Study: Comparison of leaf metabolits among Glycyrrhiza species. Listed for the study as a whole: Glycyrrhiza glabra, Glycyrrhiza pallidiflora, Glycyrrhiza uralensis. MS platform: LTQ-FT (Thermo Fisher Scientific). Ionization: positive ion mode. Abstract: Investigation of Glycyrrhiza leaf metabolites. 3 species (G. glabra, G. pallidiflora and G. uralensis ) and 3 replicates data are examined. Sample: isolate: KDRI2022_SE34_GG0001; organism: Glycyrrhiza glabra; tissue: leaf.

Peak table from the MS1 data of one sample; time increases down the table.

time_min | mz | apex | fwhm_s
32.08 | 357.155 | 2.9e4 | 9
32.08 | 735.271 | 2.7e4 | 6
32.11 | 933.338 | 6.6e4 | 11
32.11 | 1063.328 | 3.8e4 | 9
32.11 | 751.249 | 2.6e4 | 13
32.13 | 685.167 | 6.3e4 | 11
32.13 | 707.180 | 5.9e4 | 13
32.13 | 572.212 | 5.0e4 | 12
32.13 | 685.187 | 4.8e4 | 11
32.13 | 572.226 | 3.4e4 | 12
32.13 | 475.155 | 2.5e4 | 8
32.16 | 555.208 | 1.3e5 | 12
32.16 | 577.167 | 2.8e4 | 13
32.19 | 573.259 | 2.9e4 | 11
32.19 | 629.264 | 2.5e4 | 18
32.22 | 635.161 | 6.7e4 | 11
32.25 | 308.001 | 5.7e4 | 14
32.28 | 499.215 | 7.7e4 | 9
32.28 | 494.260 | 5.3e4 | 10
32.28 | 563.155 | 3.2e4 | 7
32.34 | 337.573 | 3.6e4 | 5
32.36 | 611.234 | 6.6e4 | 17
32.36 | 633.216 | 6.5e4 | 18
32.36 | 1203.441 | 2.8e4 | 19
32.39 | 617.138 | 1.4e5 | 19
32.39 | 628.260 | 7.4e4 | 18
32.39 | 911.221 | 6.1e4 | 16
32.39 | 308.574 | 5.0e4 | 19
32.39 | 297.573 | 4.7e4 | 19
32.39 | 1208.800 | 4.4e4 | 13
32.39 | 1211.210 | 3.4e4 | 15
32.39 | 1209.303 | 2.9e4 | 10
32.41 | 423.165 | 1.0e5 | 6
32.41 | 297.575 | 4.5e4 | 16
32.41 | 1189.286 | 4.2e4 | 13
32.44 | 449.108 | 1.2e5 | 7
32.44 | 594.663 | 3.4e4 | 13
32.46 | 287.055 | 1.2e5 | 12
32.46 | 1208.299 | 3.0e4 | 10
32.48 | 297.586 | 1.4e5 | 9
